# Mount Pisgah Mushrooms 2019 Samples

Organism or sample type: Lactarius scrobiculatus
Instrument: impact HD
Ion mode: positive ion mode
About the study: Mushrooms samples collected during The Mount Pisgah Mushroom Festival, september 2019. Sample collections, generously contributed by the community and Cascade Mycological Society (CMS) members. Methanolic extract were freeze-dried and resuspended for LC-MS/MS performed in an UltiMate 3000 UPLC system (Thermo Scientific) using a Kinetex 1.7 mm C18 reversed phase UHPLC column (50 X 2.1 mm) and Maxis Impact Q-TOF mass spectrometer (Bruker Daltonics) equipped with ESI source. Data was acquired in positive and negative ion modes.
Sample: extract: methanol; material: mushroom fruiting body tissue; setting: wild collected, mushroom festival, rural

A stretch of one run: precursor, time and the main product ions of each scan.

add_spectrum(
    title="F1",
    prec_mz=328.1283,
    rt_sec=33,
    mzs=[103.026, 120.055, 121.058, 131.024, 132.057, 166.065, 264.109, 292.105, 310.117],
    intensities=[5, 100, 4, 5, 11, 34, 15, 8, 4]
)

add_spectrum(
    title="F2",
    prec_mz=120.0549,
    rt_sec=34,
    mzs=[65.006, 77.008, 78.012, 91.025, 92.029, 95.021, 102.018, 103.027, 104.030, 105.017, 118.039, 120.054],
    intensities=[4, 56, 4, 40, 4, 25, 12, 100, 16, 34, 13, 15]
)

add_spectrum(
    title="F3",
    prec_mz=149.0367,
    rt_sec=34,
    mzs=[77.008, 78.012, 79.024, 84.013, 91.024, 93.042, 95.021, 103.026, 104.030, 105.017, 107.021],
    intensities=[52, 7, 23, 10, 28, 10, 21, 100, 12, 31, 10]
)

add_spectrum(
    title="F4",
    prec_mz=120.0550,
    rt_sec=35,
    mzs=[65.006, 77.008, 78.012, 91.025, 93.041, 95.021, 102.019, 103.027, 104.029, 105.017, 118.039, 120.055],
    intensities=[5, 50, 7, 33, 5, 18, 6, 100, 13, 36, 8, 17]
)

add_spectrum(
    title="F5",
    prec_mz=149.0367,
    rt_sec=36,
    mzs=[77.008, 78.012, 79.023, 84.014, 91.025, 95.019, 102.017, 103.027, 104.029, 105.017, 105.043, 106.021, 107.020, 117.036],
    intensities=[46, 7, 19, 17, 8, 24, 7, 100, 11, 49, 26, 5, 7, 6]
)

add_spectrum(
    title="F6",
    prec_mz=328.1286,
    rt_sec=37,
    mzs=[112.012, 120.055, 131.025, 132.056, 143.034, 144.057, 161.047, 162.071, 166.065, 246.099, 264.109, 292.105, 293.108, 310.116],
    intensities=[13, 100, 14, 70, 15, 18, 18, 14, 26, 33, 87, 57, 11, 26]
)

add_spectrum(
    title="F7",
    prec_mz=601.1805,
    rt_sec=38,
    mzs=[84.998, 152.038, 225.040, 249.045, 258.048, 291.059, 315.073, 322.079, 388.105, 454.128, 462.127, 469.133, 471.127, 601.178],
    intensities=[7, 7, 8, 17, 7, 11, 21, 19, 11, 22, 8, 27, 8, 100]
)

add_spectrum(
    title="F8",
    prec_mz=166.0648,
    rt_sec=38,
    mzs=[77.008, 79.024, 91.025, 93.041, 95.020, 103.026, 104.030, 105.017, 120.055, 121.058],
    intensities=[8, 4, 10, 8, 4, 87, 7, 7, 100, 9]
)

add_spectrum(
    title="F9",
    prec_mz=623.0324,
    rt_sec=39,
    mzs=[331.944, 351.950, 393.963, 413.969, 415.966, 455.984, 457.982, 475.989, 477.985, 478.984, 540.004, 541.005, 558.016, 623.030],
    intensities=[8, 8, 15, 11, 11, 16, 5, 18, 31, 5, 82, 11, 30, 100]
)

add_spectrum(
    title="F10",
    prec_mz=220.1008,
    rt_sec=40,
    mzs=[69.997, 86.067, 90.025, 95.020, 97.995, 113.033, 124.050, 128.081, 132.079, 142.063, 146.045, 158.038, 184.076, 202.088],
    intensities=[11, 77, 44, 28, 48, 15, 100, 10, 19, 28, 42, 21, 23, 44]
)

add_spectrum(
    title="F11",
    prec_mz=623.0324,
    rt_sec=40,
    mzs=[289.927, 331.943, 351.948, 393.963, 413.968, 415.965, 455.981, 457.978, 475.989, 477.985, 540.004, 541.008, 558.013, 623.031],
    intensities=[4, 9, 5, 16, 13, 13, 16, 4, 15, 30, 82, 10, 27, 100]
)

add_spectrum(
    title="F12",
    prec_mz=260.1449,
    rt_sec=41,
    mzs=[83.031, 84.014, 86.066, 101.044, 124.975, 128.045, 130.977, 132.077, 140.046, 196.124, 197.110, 198.095, 214.124, 242.134],
    intensities=[63, 100, 61, 13, 17, 45, 11, 37, 18, 29, 38, 10, 15, 43]
)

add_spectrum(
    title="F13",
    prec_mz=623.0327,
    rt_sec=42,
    mzs=[269.923, 331.943, 351.950, 393.965, 413.970, 415.965, 455.981, 457.977, 475.989, 477.984, 540.004, 541.006, 558.014, 623.032],
    intensities=[4, 7, 7, 17, 13, 11, 14, 5, 15, 32, 86, 9, 28, 100]
)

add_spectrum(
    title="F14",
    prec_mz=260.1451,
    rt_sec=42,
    mzs=[83.031, 84.014, 84.051, 86.067, 101.043, 124.974, 128.045, 129.039, 132.077, 140.047, 196.123, 197.108, 214.126, 242.134],
    intensities=[37, 78, 24, 100, 8, 9, 31, 13, 31, 15, 21, 35, 17, 58]
)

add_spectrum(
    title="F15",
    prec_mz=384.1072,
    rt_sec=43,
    mzs=[136.038, 162.056, 188.038, 192.033, 206.049, 234.046, 252.058, 253.060],
    intensities=[16, 22, 16, 16, 10, 17, 100, 9]
)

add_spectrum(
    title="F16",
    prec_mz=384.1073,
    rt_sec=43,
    mzs=[136.037, 162.055, 188.037, 192.032, 206.049, 234.046, 252.058, 253.061],
    intensities=[16, 25, 15, 15, 12, 17, 100, 9]
)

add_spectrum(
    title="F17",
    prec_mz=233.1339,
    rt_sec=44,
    mzs=[74.028, 84.999, 86.002, 86.067, 132.078, 144.079, 173.060, 187.126],
    intensities=[22, 100, 7, 15, 11, 8, 7, 5]
)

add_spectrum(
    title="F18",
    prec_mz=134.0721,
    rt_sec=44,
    mzs=[86.068, 91.025, 115.029, 116.031, 117.044, 118.041, 119.046, 134.072],
    intensities=[4, 48, 100, 20, 33, 17, 14, 11]
)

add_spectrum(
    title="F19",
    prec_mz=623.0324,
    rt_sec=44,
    mzs=[331.944, 351.952, 353.948, 393.964, 413.970, 415.965, 455.983, 457.978, 475.989, 477.985, 540.003, 541.006, 558.014, 623.032],
    intensities=[7, 6, 4, 16, 11, 10, 15, 5, 17, 33, 84, 9, 28, 100]
)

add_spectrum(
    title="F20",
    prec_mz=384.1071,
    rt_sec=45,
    mzs=[136.038, 162.056, 188.037, 192.032, 206.049, 234.046, 252.058, 253.060],
    intensities=[17, 27, 17, 16, 12, 18, 100, 10]
)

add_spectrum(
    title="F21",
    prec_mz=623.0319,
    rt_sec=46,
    mzs=[289.931, 331.946, 351.952, 393.963, 413.970, 415.964, 455.982, 457.978, 475.990, 477.986, 540.004, 541.008, 558.015, 623.032],
    intensities=[5, 10, 8, 15, 14, 11, 17, 4, 16, 30, 79, 9, 29, 100]
)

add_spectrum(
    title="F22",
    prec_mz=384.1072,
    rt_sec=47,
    mzs=[136.038, 162.056, 188.038, 192.033, 206.049, 234.046, 252.058, 253.061],
    intensities=[14, 25, 17, 16, 11, 17, 100, 10]
)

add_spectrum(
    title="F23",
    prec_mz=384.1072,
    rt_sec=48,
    mzs=[136.037, 162.056, 188.037, 192.032, 206.049, 234.047, 252.058, 253.060, 384.107],
    intensities=[13, 26, 19, 16, 15, 16, 100, 9, 4]
)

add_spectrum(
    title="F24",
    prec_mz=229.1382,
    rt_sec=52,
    mzs=[69.037, 70.034, 84.999, 86.066, 116.043, 117.046, 127.008, 142.054, 144.076, 169.082],
    intensities=[11, 25, 89, 100, 41, 4, 4, 6, 13, 4]
)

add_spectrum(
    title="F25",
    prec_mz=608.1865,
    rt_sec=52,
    mzs=[72.998, 97.001, 136.036, 232.042, 234.042, 277.060, 322.079, 330.076, 461.138, 463.125, 469.137, 479.099, 542.170, 608.189],
    intensities=[8, 9, 10, 10, 7, 7, 25, 17, 12, 9, 48, 8, 10, 100]
)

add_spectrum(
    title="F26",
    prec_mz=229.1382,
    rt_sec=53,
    mzs=[69.038, 70.033, 71.035, 84.999, 86.067, 87.072, 116.045, 117.048, 127.007, 142.053, 154.980, 229.138],
    intensities=[13, 91, 6, 27, 100, 6, 92, 6, 5, 6, 6, 6]
)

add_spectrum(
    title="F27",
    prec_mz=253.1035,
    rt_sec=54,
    mzs=[103.026, 117.043, 119.060, 120.055, 121.059, 128.036, 131.059, 144.068, 159.096, 166.065, 172.066, 173.073, 187.092, 207.097],
    intensities=[9, 7, 7, 100, 9, 5, 6, 7, 11, 23, 6, 6, 11, 5]
)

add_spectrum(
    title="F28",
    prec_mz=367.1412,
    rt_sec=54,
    mzs=[130.041, 144.058, 146.037, 156.057, 168.059, 170.039, 183.072, 188.051, 202.067, 218.048, 229.080, 258.098, 303.122, 332.102],
    intensities=[33, 34, 83, 36, 28, 15, 13, 100, 15, 14, 38, 19, 12, 28]
)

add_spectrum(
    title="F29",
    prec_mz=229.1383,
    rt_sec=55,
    mzs=[69.038, 70.033, 84.997, 86.067, 87.070, 116.044, 117.048],
    intensities=[5, 56, 8, 64, 5, 100, 6]
)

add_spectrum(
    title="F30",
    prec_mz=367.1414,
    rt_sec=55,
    mzs=[130.040, 132.054, 144.057, 146.036, 156.058, 168.061, 170.041, 183.071, 188.051, 218.048, 229.081, 258.099, 267.156, 332.100],
    intensities=[29, 10, 29, 59, 32, 11, 11, 14, 100, 17, 33, 9, 32, 20]
)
